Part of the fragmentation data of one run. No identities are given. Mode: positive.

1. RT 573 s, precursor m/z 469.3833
mass=104.977;height=9
mass=261.130;height=4
mass=287.172;height=7
mass=308.908;height=6
mass=354.138;height=1
mass=401.220;height=4
mass=445.970;height=6
mass=452.367;height=6
mass=467.240;height=11
mass=467.417;height=7
mass=469.379;height=100

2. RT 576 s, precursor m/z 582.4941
mass=93.075;height=4
mass=112.072;height=4
mass=137.132;height=4
mass=149.133;height=5
mass=164.922;height=5
mass=172.099;height=4
mass=184.135;height=5
mass=229.171;height=4
mass=316.269;height=4
mass=318.271;height=5
mass=327.295;height=4
mass=332.196;height=5
mass=334.273;height=31
mass=335.281;height=8
mass=364.280;height=8
mass=365.286;height=4
mass=450.821;height=3
mass=458.330;height=4
mass=490.811;height=4
mass=547.453;height=4
mass=580.411;height=5
mass=582.486;height=100

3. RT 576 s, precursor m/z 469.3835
mass=90.974;height=11
mass=103.079;height=7
mass=148.004;height=2
mass=195.136;height=6
mass=225.963;height=7
mass=252.883;height=6
mass=282.966;height=6
mass=287.165;height=6
mass=300.059;height=5
mass=362.819;height=6
mass=451.324;height=8
mass=451.429;height=4
mass=455.258;height=4
mass=466.428;height=5
mass=466.661;height=1
mass=469.380;height=100

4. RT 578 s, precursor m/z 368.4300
mass=107.087;height=9
mass=126.091;height=8
mass=132.992;height=6
mass=216.921;height=9
mass=226.014;height=8
mass=235.053;height=6
mass=240.927;height=4
mass=252.880;height=4
mass=254.141;height=8
mass=301.060;height=6
mass=305.212;height=5
mass=307.226;height=7
mass=368.425;height=100

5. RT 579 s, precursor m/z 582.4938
mass=103.076;height=4
mass=105.075;height=4
mass=133.086;height=5
mass=164.923;height=6
mass=185.145;height=5
mass=200.948;height=4
mass=210.154;height=4
mass=249.153;height=4
mass=270.174;height=4
mass=308.975;height=4
mass=309.241;height=5
mass=334.274;height=18
mass=335.282;height=6
mass=347.269;height=4
mass=352.840;height=4
mass=364.286;height=6
mass=378.296;height=6
mass=445.464;height=4
mass=579.492;height=6
mass=579.678;height=4
mass=580.897;height=6
mass=582.490;height=100

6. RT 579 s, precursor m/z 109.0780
mass=108.081;height=17
mass=109.076;height=100
mass=109.200;height=2

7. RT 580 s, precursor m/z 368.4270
mass=162.995;height=4
mass=184.887;height=2
mass=232.895;height=4
mass=240.097;height=4
mass=242.910;height=4
mass=249.217;height=2
mass=283.094;height=4
mass=299.061;height=3
mass=303.108;height=2
mass=324.909;height=2
mass=351.236;height=2
mass=366.144;height=7
mass=368.424;height=100

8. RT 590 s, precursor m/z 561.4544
mass=222.908;height=7
mass=226.950;height=16
mass=226.971;height=9
mass=240.915;height=12
mass=243.241;height=2
mass=308.902;height=7
mass=311.254;height=6
mass=311.292;height=9
mass=330.882;height=6
mass=338.872;height=8
mass=382.834;height=5
mass=399.878;height=9
mass=400.844;height=11
mass=402.817;height=8
mass=422.981;height=10
mass=469.841;height=6
mass=521.296;height=10
mass=540.990;height=10
mass=559.516;height=9
mass=561.447;height=100

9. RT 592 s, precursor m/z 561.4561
mass=158.963;height=12
mass=167.100;height=7
mass=222.908;height=7
mass=258.860;height=10
mass=285.244;height=7
mass=307.224;height=7
mass=308.902;height=7
mass=310.189;height=7
mass=330.864;height=10
mass=334.941;height=10
mass=338.871;height=9
mass=379.199;height=10
mass=431.395;height=9
mass=467.853;height=8
mass=478.786;height=8
mass=493.424;height=9
mass=516.784;height=10
mass=558.464;height=7
mass=558.526;height=7
mass=558.837;height=10
mass=559.519;height=21
mass=561.455;height=100

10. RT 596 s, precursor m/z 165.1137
mass=107.060;height=27
mass=124.089;height=100
mass=125.086;height=29
mass=125.102;height=13
mass=148.084;height=82

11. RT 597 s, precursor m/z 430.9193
mass=90.979;height=34
mass=122.009;height=49
mass=226.950;height=100
mass=228.842;height=39
mass=235.884;height=34
mass=236.905;height=38
mass=246.848;height=41
mass=258.870;height=36
mass=294.957;height=43
mass=302.975;height=29
mass=320.850;height=32
mass=356.878;height=31
mass=376.841;height=29
mass=384.879;height=50
mass=385.871;height=48
mass=396.897;height=49
mass=402.187;height=38
mass=402.358;height=37
mass=412.865;height=53
mass=413.212;height=29
mass=420.341;height=32
mass=423.351;height=32

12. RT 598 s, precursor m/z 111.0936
mass=79.019;height=45
mass=88.006;height=29
mass=88.023;height=99
mass=89.016;height=18
mass=97.010;height=36
mass=97.031;height=35
mass=98.008;height=22
mass=98.030;height=22
mass=98.960;height=14
mass=99.947;height=15
mass=99.962;height=21
mass=100.013;height=100
mass=100.949;height=16
mass=106.016;height=11
mass=107.012;height=19
mass=109.017;height=22
mass=109.037;height=60
mass=111.091;height=51

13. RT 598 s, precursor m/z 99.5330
mass=79.019;height=33
mass=82.011;height=4
mass=88.023;height=100
mass=91.029;height=6
mass=91.071;height=3
mass=92.026;height=3
mass=96.011;height=2
mass=97.008;height=6
mass=97.029;height=83

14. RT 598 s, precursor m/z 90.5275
mass=79.018;height=61
mass=88.024;height=100

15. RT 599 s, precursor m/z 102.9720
mass=79.019;height=10
mass=84.960;height=100
mass=86.963;height=2
mass=88.023;height=18
mass=91.025;height=3
mass=97.029;height=16
mass=100.034;height=6
mass=102.971;height=29

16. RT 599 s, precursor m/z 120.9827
mass=84.961;height=100
mass=102.971;height=57
mass=120.981;height=37

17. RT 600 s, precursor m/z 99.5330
mass=79.019;height=22
mass=82.013;height=2
mass=87.005;height=4
mass=88.024;height=100
mass=91.028;height=7
mass=92.095;height=3
mass=97.007;height=7
mass=97.028;height=55

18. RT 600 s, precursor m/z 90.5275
mass=78.970;height=3
mass=79.019;height=51
mass=88.024;height=100
mass=88.049;height=6

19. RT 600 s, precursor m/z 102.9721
mass=79.019;height=13
mass=79.059;height=2
mass=84.960;height=100
mass=88.024;height=31
mass=90.022;height=2
mass=97.029;height=17
mass=102.971;height=28

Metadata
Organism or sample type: Homo sapiens
Instrument: maXis
Run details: method: C18 reverse phase, ESI positive, maXis; clinical group: healthy; extract: ethanol-water 1:1; material: facial skin swab
Title: Shiseido skin samples
